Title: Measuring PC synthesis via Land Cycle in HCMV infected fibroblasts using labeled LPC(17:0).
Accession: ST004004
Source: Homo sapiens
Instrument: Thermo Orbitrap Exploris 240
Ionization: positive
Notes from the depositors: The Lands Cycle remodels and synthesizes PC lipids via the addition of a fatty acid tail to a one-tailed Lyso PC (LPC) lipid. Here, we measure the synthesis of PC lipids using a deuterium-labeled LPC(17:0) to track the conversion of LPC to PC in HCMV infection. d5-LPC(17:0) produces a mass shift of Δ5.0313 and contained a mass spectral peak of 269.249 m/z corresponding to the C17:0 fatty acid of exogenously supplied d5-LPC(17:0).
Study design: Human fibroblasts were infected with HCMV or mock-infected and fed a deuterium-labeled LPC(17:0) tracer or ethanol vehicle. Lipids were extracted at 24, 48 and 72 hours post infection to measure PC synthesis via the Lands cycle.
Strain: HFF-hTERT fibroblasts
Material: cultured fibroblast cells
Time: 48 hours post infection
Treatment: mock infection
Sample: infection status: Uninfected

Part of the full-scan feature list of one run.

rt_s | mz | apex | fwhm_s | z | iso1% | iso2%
421 | 530.420 | 2.8e5 | 10 | 1 | 44 | -
421 | 909.543 | 2.5e5 | 4 | - | - | -
421 | 698.254 | 1.6e5 | 39 | - | - | -
421 | 687.200 | 9.4e4 | 6 | - | - | -
422 | 803.556 | 5.2e5 | 22 | 1 | 42 | -
422 | 1466.910 | 3.6e5 | 4 | 1 | 84 | 39
422 | 662.500 | 3.3e5 | 11 | - | - | -
422 | 735.600 | 3.1e5 | 8 | - | - | -
422 | 534.524 | 2.5e5 | 5 | - | - | -
422 | 377.215 | 2.0e5 | 26 | - | - | -
422 | 1489.895 | 1.9e5 | 3 | - | - | -
422 | 759.563 | 1.8e5 | 7 | - | - | -
422 | 808.561 | 1.7e5 | 7 | - | - | -
422 | 911.636 | 1.7e5 | 4 | - | - | -
422 | 818.529 | 1.2e5 | 3 | - | - | -
422 | 528.410 | 9.9e4 | 12 | - | - | -
423 | 762.587 | 5.7e5 | 11 | - | - | -
423 | 838.558 | 5.2e5 | 8 | 1 | 50 | -
423 | 777.525 | 4.8e5 | 9 | - | - | -
423 | 496.361 | 3.4e5 | 6 | - | - | -
423 | 489.415 | 2.5e5 | 6 | - | - | -
423 | 419.262 | 2.3e5 | 19 | - | - | -
423 | 812.603 | 2.1e5 | 15 | - | - | -
423 | 825.540 | 2.0e5 | 22 | 1 | 57 | -
423 | 1483.935 | 1.9e5 | 6 | 1 | 97 | -
423 | 422.217 | 1.9e5 | 25 | - | - | -
423 | 796.548 | 1.5e5 | 5 | - | - | -
423 | 464.264 | 1.4e5 | 22 | - | - | -
423 | 485.272 | 1.4e5 | 33 | - | - | -
423 | 780.539 | 1.3e5 | 5 | - | - | -
423 | 427.173 | 1.1e5 | 13 | - | - | -
423 | 813.574 | 7.9e4 | 4 | - | - | -
424 | 769.555 | 6.0e5 | 13 | - | - | -
424 | 800.543 | 4.9e5 | 6 | 1 | 59 | 30
424 | 512.504 | 4.2e5 | 3 | - | - | -
424 | 492.426 | 3.6e5 | 5 | - | - | -
424 | 831.586 | 2.8e5 | 3 | - | - | -
424 | 774.526 | 2.6e5 | 6 | - | - | -
424 | 437.273 | 2.2e5 | 34 | - | - | -
424 | 834.584 | 2.2e5 | 20 | - | - | -
424 | 792.610 | 1.9e5 | 15 | - | - | -
424 | 724.527 | 1.6e5 | 3 | - | - | -
424 | 400.181 | 1.5e5 | 15 | - | - | -
424 | 420.219 | 1.3e5 | 15 | - | - | -
424 | 596.566 | 5.4e5 | 4 | 1 | 40 | -
424 | 805.574 | 4.3e5 | 6 | - | - | -
424 | 865.700 | 4.3e5 | 3 | 1 | 60 | -
424 | 678.506 | 3.6e5 | 5 | - | - | -
424 | 618.553 | 3.5e5 | 4 | - | - | -
424 | 812.616 | 3.4e5 | 4 | - | - | -
424 | 526.316 | 2.6e5 | 7 | - | - | -
424 | 823.600 | 2.5e5 | 10 | - | - | -
424 | 655.566 | 2.3e5 | 5 | - | - | -
424 | 678.543 | 2.3e5 | 14 | - | - | -
424 | 891.678 | 2.1e5 | 6 | - | - | -
424 | 915.594 | 2.0e5 | 6 | - | - | -
424 | 656.569 | 2.0e5 | 4 | - | - | -
424 | 517.446 | 2.0e5 | 12 | - | - | -
424 | 395.226 | 1.9e5 | 35 | - | - | -
424 | 884.492 | 1.7e5 | 9 | - | - | -
424 | 586.452 | 1.5e5 | 8 | - | - | -
424 | 750.542 | 1.3e5 | 3 | - | - | -
424 | 228.966 | 8.1e4 | 6 | - | - | -
425 | 786.503 | 5.5e5 | 5 | 1 | 34 | -
425 | 774.503 | 5.0e5 | 7 | 1 | 40 | -
425 | 702.506 | 5.0e5 | 5 | - | - | -
425 | 404.207 | 3.6e5 | 9 | - | - | -
425 | 826.558 | 3.4e5 | 6 | 1 | 66 | -
425 | 790.594 | 2.4e5 | 9 | - | - | -
425 | 816.506 | 2.3e5 | 6 | - | - | -
425 | 719.628 | 2.2e5 | 6 | - | - | -
425 | 660.614 | 1.7e5 | 6 | - | - | -
425 | 750.503 | 1.6e5 | 6 | - | - | -
425 | 780.567 | 1.5e5 | 6 | - | - | -
425 | 402.208 | 1.4e5 | 7 | - | - | -
425 | 795.626 | 1.3e5 | 7 | - | - | -
425 | 251.164 | 1.3e5 | 30 | - | - | -
425 | 664.456 | 1.2e5 | 13 | - | - | -
425 | 479.392 | 9.2e4 | 8 | - | - | -
426 | 837.545 | 4.0e5 | 21 | - | - | -
426 | 760.485 | 3.2e5 | 8 | 1 | 48 | -
426 | 807.558 | 3.0e5 | 6 | - | - | -
426 | 576.496 | 2.8e5 | 3 | - | - | -
426 | 462.266 | 1.4e5 | 11 | - | - | -
426 | 747.053 | 1.1e5 | 6 | - | - | -
427 | 554.514 | 2.6e5 | 5 | - | - | -
427 | 828.473 | 8.5e4 | 5 | - | - | -
428 | 762.504 | 5.7e5 | 5 | 1 | 65 | -
428 | 546.485 | 1.5e5 | 3 | - | - | -
428 | 822.523 | 5.6e5 | 9 | 1 | 49 | -
428 | 903.594 | 5.2e5 | 5 | 1 | 35 | -
428 | 913.576 | 5.0e5 | 6 | - | - | -
428 | 631.565 | 4.1e5 | 8 | - | - | -
428 | 814.603 | 2.5e5 | 6 | 1 | 56 | -
428 | 784.485 | 2.5e5 | 4 | - | - | -
428 | 766.475 | 2.4e5 | 5 | - | - | -
428 | 799.545 | 2.2e5 | 10 | - | - | -
428 | 502.353 | 2.1e5 | 26 | - | - | -
428 | 860.539 | 1.5e5 | 20 | - | - | -
428 | 812.493 | 1.4e5 | 7 | - | - | -
429 | 760.218 | 2.4e5 | 11 | - | - | -
429 | 839.512 | 2.3e5 | 11 | - | - | -
429 | 947.558 | 2.1e5 | 5 | - | - | -
429 | 882.620 | 2.0e5 | 6 | - | - | -
429 | 819.558 | 1.8e5 | 3 | - | - | -
429 | 279.159 | 1.3e5 | 12 | - | - | -
429 | 278.245 | 1.2e5 | 10 | - | - | -
430 | 1068.740 | 2.6e5 | 4 | - | - | -
430 | 838.509 | 2.4e5 | 4 | - | - | -
431 | 796.574 | 5.7e5 | 11 | - | - | -
431 | 554.550 | 4.7e5 | 4 | - | - | -
431 | 816.550 | 3.0e5 | 14 | 1 | 50 | -
431 | 914.579 | 2.8e5 | 5 | - | - | -
431 | 632.569 | 2.4e5 | 6 | - | - | -
431 | 828.550 | 2.2e5 | 7 | - | - | -
431 | 880.602 | 2.2e5 | 5 | - | - | -
431 | 834.501 | 1.9e5 | 3 | - | - | -
431 | 616.462 | 1.1e5 | 10 | - | - | -
432 | 858.620 | 3.8e5 | 5 | 1 | 61 | -
432 | 394.347 | 3.4e5 | 10 | - | - | -
432 | 509.504 | 3.1e5 | 6 | - | - | -
432 | 483.271 | 2.5e5 | 26 | - | - | -
432 | 842.625 | 2.3e5 | 6 | - | - | -
432 | 754.558 | 1.4e5 | 3 | - | - | -
432 | 464.264 | 1.4e5 | 7 | - | - | -
432 | 916.525 | 1.4e5 | 6 | - | - | -
432 | 962.675 | 5.0e5 | 4 | 1 | 52 | -
432 | 748.485 | 4.7e5 | 6 | - | - | -
432 | 744.608 | 4.5e5 | 7 | - | - | -
432 | 563.503 | 3.9e5 | 5 | - | - | -
432 | 802.559 | 3.7e5 | 14 | - | - | -
432 | 865.528 | 3.7e5 | 6 | 1 | 43 | -
432 | 550.353 | 1.4e5 | 39 | - | - | -
433 | 743.606 | 5.6e5 | 9 | - | - | -
433 | 834.522 | 5.5e5 | 12 | - | - | -
433 | 809.574 | 3.8e5 | 8 | 1 | 67 | -
433 | 540.535 | 3.5e5 | 6 | - | - | -
433 | 810.501 | 3.0e5 | 11 | - | - | -
433 | 771.512 | 2.4e5 | 8 | - | - | -
433 | 568.363 | 1.9e5 | 18 | - | - | -
433 | 274.274 | 1.2e5 | 35 | - | - | -
434 | 788.603 | 6.0e5 | 13 | - | - | -
434 | 299.062 | 4.6e5 | 3 | - | - | -
434 | 520.363 | 3.7e5 | 18 | - | - | -
434 | 415.037 | 3.6e5 | 3 | - | - | -
434 | 586.452 | 2.3e5 | 10 | - | - | -
434 | 592.462 | 1.5e5 | 10 | - | - | -
435 | 837.615 | 5.6e5 | 10 | 1 | 55 | -
435 | 804.549 | 4.8e5 | 12 | - | - | -
435 | 728.602 | 4.2e5 | 6 | - | - | -
435 | 796.524 | 3.4e5 | 9 | 1 | 57 | -
435 | 714.542 | 2.5e5 | 11 | - | - | -
435 | 562.410 | 2.3e5 | 22 | - | - | -
436 | 835.525 | 3.8e5 | 10 | - | - | -
436 | 1251.830 | 3.1e5 | 3 | - | - | -
436 | 795.589 | 2.7e5 | 13 | - | - | -
436 | 824.542 | 2.2e5 | 6 | - | - | -
436 | 705.562 | 2.1e5 | 8 | - | - | -
436 | 612.181 | 1.6e5 | 12 | - | - | -
436 | 498.392 | 4.5e5 | 6 | - | - | -
436 | 884.636 | 4.1e5 | 5 | 1 | 59 | -
436 | 745.601 | 3.6e5 | 6 | - | - | -
436 | 755.068 | 2.3e5 | 9 | - | - | -
436 | 877.561 | 2.1e5 | 6 | - | - | -
436 | 550.519 | 2.0e5 | 6 | - | - | -
436 | 453.393 | 1.5e5 | 4 | - | - | -
436 | 414.270 | 1.5e5 | 14 | - | - | -
436 | 542.426 | 1.2e5 | 7 | - | - | -
437 | 1106.755 | 4.6e5 | 5 | - | - | -
437 | 761.068 | 2.4e5 | 6 | - | - | -
437 | 805.575 | 1.8e5 | 9 | - | - | -
437 | 484.415 | 1.5e5 | 4 | - | - | -
438 | 630.557 | 3.2e5 | 6 | - | - | -
438 | 675.515 | 2.8e5 | 6 | - | - | -
439 | 1103.867 | 4.9e5 | 5 | 1 | 102 | -
439 | 589.519 | 4.7e5 | 7 | 1 | 58 | -
439 | 541.446 | 4.6e5 | 6 | - | - | -
439 | 815.621 | 3.8e5 | 10 | - | - | -
439 | 805.553 | 3.6e5 | 14 | - | - | -
439 | 764.558 | 3.0e5 | 13 | - | - | -
439 | 674.511 | 2.9e5 | 8 | - | - | -
439 | 1277.846 | 2.6e5 | 3 | - | - | -
440 | 686.200 | 3.9e5 | 14 | - | - | -
440 | 692.522 | 3.9e5 | 10 | - | - | -
440 | 830.566 | 5.9e5 | 14 | 1 | 61 | -
440 | 693.562 | 5.8e5 | 10 | - | - | -
440 | 466.259 | 3.9e5 | 14 | - | - | -
440 | 853.527 | 3.6e5 | 12 | - | - | -
440 | 822.501 | 3.0e5 | 4 | - | - | -
440 | 359.205 | 2.7e5 | 29 | - | - | -
440 | 657.582 | 2.6e5 | 6 | - | - | -
440 | 832.239 | 2.2e5 | 3 | - | - | -
441 | 782.555 | 5.4e5 | 7 | - | - | -
441 | 426.366 | 4.4e5 | 10 | - | - | -
441 | 828.574 | 3.8e5 | 21 | 1 | 65 | -
441 | 572.488 | 3.4e5 | 8 | - | - | -
441 | 841.570 | 2.3e5 | 10 | - | - | -
441 | 611.184 | 2.2e5 | 27 | - | - | -
441 | 479.319 | 1.7e5 | 10 | - | - | -
441 | 228.966 | 1.4e5 | 6 | - | - | -
